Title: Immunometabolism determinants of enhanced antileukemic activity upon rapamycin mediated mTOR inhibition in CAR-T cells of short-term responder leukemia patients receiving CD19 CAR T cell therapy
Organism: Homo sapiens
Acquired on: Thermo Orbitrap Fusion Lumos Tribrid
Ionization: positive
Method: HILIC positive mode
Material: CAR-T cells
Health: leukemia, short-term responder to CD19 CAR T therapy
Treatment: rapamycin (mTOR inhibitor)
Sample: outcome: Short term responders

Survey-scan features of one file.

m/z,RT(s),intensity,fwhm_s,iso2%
75.0997,305,6.5e5,36,-
823.6406,305,1.6e5,18,-
90.1781,305,1.3e5,11,-
121.9661,306,1.4e6,10,-
144.9898,306,3.6e5,3,-
144.9752,306,2.3e5,2,-
90.0682,306,1.3e5,18,-
840.6429,306,3.8e5,14,-
90.0665,306,2.3e5,12,-
823.6021,306,1.6e5,13,-
373.0984,306,1.4e5,14,-
702.2130,306,1.3e5,8,-
162.9690,306,1.2e5,9,-
114.0659,307,3.3e5,3,-
134.0964,307,1.5e5,77,-
570.4579,307,1.5e5,7,-
181.1700,307,1.3e5,18,-
284.3314,307,1.3e5,44,-
81.0446,308,7.1e5,3,-
89.8425,308,1.9e5,14,-
109.0760,308,2.2e5,100,-
404.3889,308,1.2e5,8,-
139.1229,309,9.0e5,45,-
343.2957,309,1.6e5,7,-
304.3002,309,1.3e5,8,-
769.5552,309,1.3e5,10,-
424.3638,309,1.7e5,5,-
89.8442,309,1.3e5,14,-
81.0447,310,6.9e5,5,-
799.6390,310,2.0e5,22,-
212.1282,311,1.4e5,5,-
121.9661,312,1.5e6,15,-
104.9922,312,2.1e5,8,-
843.6654,312,1.7e5,16,-
165.1386,312,1.6e5,25,-
512.4157,312,1.4e5,36,-
157.9745,312,1.3e5,11,-
129.1022,312,1.3e5,7,-
774.5430,313,1.2e6,14,-
144.9850,313,3.9e5,15,-
783.6103,313,1.8e5,15,-
146.9832,313,1.7e5,10,-
496.4212,313,1.5e5,22,-
102.1310,313,8.9e5,17,-
115.1229,313,2.6e5,48,-
802.6675,313,1.7e5,12,-
196.1808,313,1.4e5,31,-
97.0760,314,6.7e5,29,-
826.6297,314,1.5e5,11,-
796.5836,315,6.2e5,13,-
775.5466,315,4.9e5,14,-
611.5398,315,3.1e5,16,-
842.6618,315,2.8e5,19,-
262.1916,315,1.5e5,37,-
780.5889,315,1.2e6,20,-
81.0446,315,7.5e5,2,-
392.2925,315,1.8e5,15,-
148.1120,315,1.6e5,24,-
795.5719,315,1.3e5,17,-
762.5423,316,1.6e5,9,-
800.6524,316,1.5e5,22,-
217.1048,316,1.4e5,21,-
178.1227,316,1.3e5,8,-
113.0596,316,1.3e5,11,-
362.3266,316,4.0e5,13,-
804.5520,316,1.7e5,11,-
212.1646,316,1.3e5,5,-
178.2872,317,4.5e5,7,-
218.1540,317,1.5e5,11,-
612.5435,317,1.4e5,8,-
157.1335,317,1.3e5,23,-
743.5775,318,2.0e5,6,-
196.1261,318,1.6e5,5,-
86.9519,318,2.9e5,11,-
742.5738,318,2.1e5,15,-
139.0754,318,1.7e5,16,-
83.6176,318,1.5e5,13,-
744.5903,319,1.2e6,20,-
773.6248,319,4.6e5,20,-
247.0938,319,1.3e5,8,-
194.1176,319,1.3e5,9,-
103.1247,320,2.9e5,31,-
100.1121,320,1.5e5,17,-
780.5527,321,6.4e5,13,-
74.0984,321,2.3e5,3,-
104.9923,321,1.8e5,5,-
681.4836,321,1.5e5,8,-
115.0632,321,2.0e5,12,-
445.1199,322,1.3e5,13,-
749.5308,323,1.5e6,13,-
99.0553,323,7.4e5,29,-
716.5587,323,5.7e5,17,-
111.0552,323,4.9e5,29,-
738.5433,323,4.4e5,17,-
799.6026,323,2.7e5,16,-
121.1012,323,2.3e5,15,-
256.2635,323,1.3e5,7,-
774.6367,324,1.1e6,17,-
772.6210,324,1.0e6,15,-
817.6489,324,4.1e5,15,-
740.5567,324,2.4e5,20,-
607.5088,324,1.7e5,7,-
180.1018,324,1.5e5,9,-
214.2530,324,1.4e5,12,-
802.6294,324,4.9e5,9,-
224.1758,324,1.6e5,10,-
297.0827,324,1.5e5,8,-
473.2639,324,1.5e5,2,-
800.6153,325,9.3e5,17,-
115.0695,325,5.1e5,14,-
770.6032,325,8.5e5,28,-
100.0757,325,7.4e5,17,-
361.2738,325,3.2e5,15,-
717.5615,325,2.9e5,17,-
764.5589,325,2.8e5,5,-
360.3624,325,1.8e5,9,-
220.1697,325,1.5e5,6,-
121.9661,326,1.3e6,6,-
269.1076,326,2.5e5,14,-
195.1381,326,1.4e5,4,-
103.9553,326,1.5e6,24,-
146.1175,327,1.5e6,14,-
147.9836,327,1.1e6,8,-
144.9850,327,3.5e5,5,-
185.9587,327,3.2e5,3,-
272.1858,327,2.5e5,26,-
147.9774,327,2.2e5,11,-
739.5472,327,2.2e5,19,-
429.0888,327,1.7e5,5,-
744.5553,327,1.5e5,3,-
97.0760,328,6.6e5,17,-
87.0440,328,3.1e5,19,-
179.0353,328,2.7e5,6,-
364.1423,328,1.5e5,9,-
299.0622,328,1.3e5,6,-
87.1774,328,1.2e5,6,-
87.3998,328,5.3e5,13,-
583.5086,328,5.0e5,14,-
798.5994,328,4.6e5,14,-
791.6263,328,4.5e5,14,-
364.2611,328,3.5e5,14,-
484.2822,328,3.1e5,20,-
844.6526,328,2.6e5,12,-
87.4015,328,2.6e5,16,-
87.5114,328,2.3e5,16,-
776.6464,328,2.1e5,17,-
80.5030,328,1.7e5,14,-
87.1760,328,1.5e5,11,-
290.1605,329,1.4e5,7,-
127.1230,329,1.3e5,4,-
80.5042,329,1.3e5,7,-
783.6100,329,1.7e5,22,-
87.6238,330,2.5e5,18,-
248.0589,330,2.0e5,9,-
203.2200,330,1.4e5,10,-
124.9998,330,1.3e5,12,-
81.0447,330,7.8e5,16,-
147.1209,330,1.6e5,11,-
178.1227,330,1.5e5,6,-
233.9150,331,4.5e5,7,-
153.1385,331,1.5e5,2,-
394.3527,331,1.5e5,12,-
723.5151,332,2.4e5,9,-
197.1284,332,2.1e5,83,-
733.5922,332,1.8e5,16,-
87.6254,332,1.8e5,12,-
754.5373,332,1.8e5,14,-
772.5840,332,1.2e6,16,-
609.5241,332,2.5e5,23,-
454.4258,332,1.7e5,16,-
87.7354,332,1.7e5,14,-
297.0826,332,1.6e5,6,-
755.5771,333,5.9e5,35,-
95.0603,333,5.3e5,96,-
846.6673,333,1.7e5,11,-
220.1697,333,1.6e5,6,-
138.0491,333,1.6e6,3,-
102.1318,333,4.2e5,7,-
681.4831,333,1.5e5,9,-
134.0965,333,1.3e5,4,-
137.0484,334,3.5e5,2,-
722.5113,334,4.7e5,13,-
628.1951,334,2.1e5,8,-
247.0938,334,1.2e5,5,-
468.3892,335,1.4e5,10,-
111.0553,336,7.4e5,9,-
782.6053,336,3.9e5,14,-
302.3055,336,3.1e5,14,-
373.0979,336,1.3e5,5,-
760.6656,337,2.9e5,9,-
169.0860,337,1.4e5,7,-
819.6408,337,2.6e5,14,-
153.1386,337,1.4e5,6,-
84.7322,337,1.2e5,13,-
210.0092,338,1.7e5,3,-
108.0807,338,1.9e5,35,-
267.2068,339,2.0e5,33,-
214.2529,339,2.0e5,5,-
115.0753,339,1.7e5,8,-
119.0352,339,1.7e5,8,-
109.0760,339,1.5e5,3,-
290.1601,339,1.4e5,5,-
152.1070,339,1.4e5,3,-
754.5720,340,1.2e6,44,-
84.5108,340,1.1e6,13,-
184.0734,340,9.3e5,39,-
144.9876,340,8.7e5,6,-
74.0981,340,6.9e5,3,-
756.5525,340,4.7e5,23,-
776.6089,340,4.6e5,13,-
84.6223,340,4.3e5,6,-
732.5859,340,3.5e5,11,-
729.5616,340,3.1e5,21,-
756.5872,340,2.7e5,34,-
723.5146,340,2.0e5,9,-
81.3961,340,1.5e5,5,-
190.1455,340,1.4e5,13,-
306.0054,340,6.7e5,14,-
239.9943,340,2.3e5,11,-
242.2843,340,1.7e5,5,-
156.1383,340,1.7e5,10,-
84.2854,340,1.6e5,18,-
222.1490,340,1.6e5,6,-
84.5092,341,1.5e6,15,-
84.6207,341,5.6e5,17,-
780.5519,341,1.6e5,12,-
138.0428,341,1.0e6,13,-
273.0845,341,5.7e5,11,-
147.9774,341,1.4e5,3,-
159.0277,342,3.0e5,11,-
276.1961,342,1.4e5,5,-
104.1070,342,1.3e5,5,-
84.0444,342,1.3e5,11,-
719.5778,343,1.3e6,27,-
690.5429,343,7.2e5,13,-
764.6047,343,6.3e5,15,-
731.5413,343,2.7e5,31,-
372.1015,343,1.9e5,50,-
110.0348,343,1.9e5,6,-
203.2199,343,1.9e5,13,-
124.9997,343,1.3e5,5,-
360.3625,343,1.7e5,3,-
101.1073,344,5.5e5,68,-
818.6378,344,4.1e5,13,-
452.3942,344,1.7e5,23,-
610.1849,344,1.3e5,9,-
730.5743,344,8.1e5,24,-
103.1310,345,1.1e6,6,-
104.9922,345,1.8e5,7,-
102.0914,345,4.0e5,107,-
233.9148,345,3.7e5,4,-
344.2278,345,2.2e5,29,-
111.0804,345,2.2e5,6,-
142.1227,345,2.0e5,49,-
651.5352,346,2.2e5,12,-
107.0603,346,1.6e5,6,-
144.9908,346,1.4e5,3,-
164.0068,346,1.3e5,6,-
256.1755,346,1.2e5,8,-
731.5772,346,3.7e5,19,-
734.6025,346,2.0e5,8,-
445.1200,346,1.8e5,16,-
97.0760,347,7.1e5,22,-
728.5573,347,6.5e5,20,-
790.5373,347,6.3e5,16,-
727.5462,347,5.6e5,17,-
81.3946,347,3.6e5,13,-
262.1915,347,1.6e5,18,-
247.0938,347,1.3e5,5,-
730.5377,348,5.2e5,24,-
336.2017,348,1.7e5,6,-
212.1645,348,1.5e5,12,-
629.5476,348,1.4e5,9,-
118.0862,348,1.2e5,4,-
496.4209,348,1.2e5,3,-
796.5833,348,1.3e6,19,-
100.0757,348,9.1e5,17,-
554.1759,348,1.8e5,11,-
585.5243,348,1.8e5,10,-
81.5062,348,1.6e5,16,-
726.5403,349,1.3e6,36,-
248.0590,349,1.8e5,39,-
299.0619,349,1.7e5,26,-
723.5987,349,1.5e5,6,-
339.2894,349,1.5e5,26,-
81.0447,349,9.1e5,18,-
84.0637,349,1.9e5,16,-
238.1914,349,1.6e5,16,-
196.1260,349,1.6e5,15,-
153.0911,349,1.5e5,4,-
408.3684,349,1.3e5,4,-
364.2610,350,1.4e5,15,-
628.5381,350,4.1e5,15,-
468.3893,350,1.7e5,35,-
717.5617,350,1.4e5,10,-
531.4076,350,1.3e5,5,-
625.5190,352,2.4e5,15,-
526.4312,352,2.4e5,10,-
109.0760,352,2.3e5,41,-
79.0416,352,1.9e5,21,-
473.2646,352,1.9e5,14,-
222.1490,352,1.6e5,55,-
653.5500,352,1.6e5,12,-
80.0654,352,1.2e5,16,-
627.5345,353,8.5e5,17,-
163.1229,353,1.5e5,10,-
253.1912,353,1.4e5,13,-
194.1176,353,1.4e5,14,-
152.1071,353,1.3e5,6,-
111.0553,353,1.2e6,18,-
767.5408,353,9.9e5,21,-
797.5871,353,6.5e5,16,-
118.1226,353,5.6e5,47,-
107.0855,353,2.0e5,28,-
85.3947,353,1.5e5,17,-
81.3961,353,1.5e5,11,-
104.1070,353,1.4e5,7,-
626.5226,353,1.3e5,7,-
139.1230,354,7.7e5,10,-
792.6204,354,1.6e5,12,-
137.0710,354,1.3e5,8,-
205.1699,354,1.2e5,8,-
98.9842,354,2.4e5,48,-
121.9661,355,1.5e6,2,-
147.9774,355,2.0e5,7,-
153.1386,355,1.7e5,6,-
343.2955,355,1.3e5,14,-
101.0597,355,1.3e5,40,-
496.4209,355,1.3e5,9,-
707.5768,355,2.0e5,16,-
570.4575,355,1.3e5,48,-
81.6186,356,6.2e5,12,-
81.7301,356,2.5e5,12,-
214.2529,356,1.8e5,9,-
280.1909,357,1.3e5,7,-
144.9883,357,3.6e5,6,-
81.6201,357,3.1e5,12,-
146.9872,357,1.8e5,9,-
81.7316,357,1.4e5,16,-
512.4154,357,1.3e5,5,-
706.5744,358,4.9e5,12,-
230.2481,358,1.8e5,12,-
209.1172,358,1.5e5,9,-
218.2115,358,1.4e5,15,-
297.0827,358,1.4e5,68,-
123.0917,358,1.2e5,3,-
112.0586,358,1.2e5,9,-
737.5785,359,6.0e5,14,-
800.6152,359,1.5e5,21,-
218.1541,359,1.4e5,49,-
181.0286,359,1.4e5,7,-
75.0997,359,7.4e5,5,-
397.9630,359,2.1e5,6,-
209.1536,359,1.7e5,62,-
531.4076,359,1.6e5,16,-
180.1020,359,1.6e5,26,-
757.5552,359,1.3e5,7,-
258.2064,359,1.3e5,14,-
700.5271,360,4.0e5,14,-
187.9570,360,1.6e5,20,-
561.5240,361,2.4e5,18,-
156.1383,361,1.8e5,71,-
562.5274,361,1.5e5,5,-
432.2384,361,1.2e5,8,-
111.0553,362,1.5e6,8,-
704.5506,362,2.6e5,10,-
164.0069,362,1.5e5,10,-
129.0658,362,1.3e5,63,-
179.1067,362,1.2e5,30,-
693.5620,362,1.2e6,13,-
764.5218,362,9.2e5,15,-
200.2373,362,2.4e5,98,-
668.4648,362,2.1e5,16,-
424.3636,362,1.5e5,50,-
704.5215,363,6.2e5,17,-
177.1387,363,4.9e5,75,-
754.5370,363,2.8e5,12,-
211.1804,363,1.4e5,66,-
137.0458,363,8.3e5,9,-
688.5265,363,1.5e5,14,-
119.0855,363,1.3e5,24,-
111.0552,364,1.4e6,3,-
136.1121,364,1.8e5,22,-
81.0699,364,1.5e5,17,-
256.2634,364,1.2e5,10,-
199.1805,365,1.7e5,62,-
109.0648,365,1.5e5,22,-
200.1281,365,1.2e5,12,-
139.1229,366,7.5e5,7,-
732.5892,366,2.8e5,17,-
81.0447,366,8.2e5,6,-
103.1312,367,1.0e6,4,-
100.0756,367,6.8e5,5,-
705.5254,367,2.8e5,18,-
599.5037,367,2.3e5,14,-
628.1949,367,2.0e5,53,-
123.0916,367,1.5e5,18,-
280.1908,367,1.2e5,22,-
102.1315,368,1.6e5,3,-
172.1332,368,1.3e5,19,-
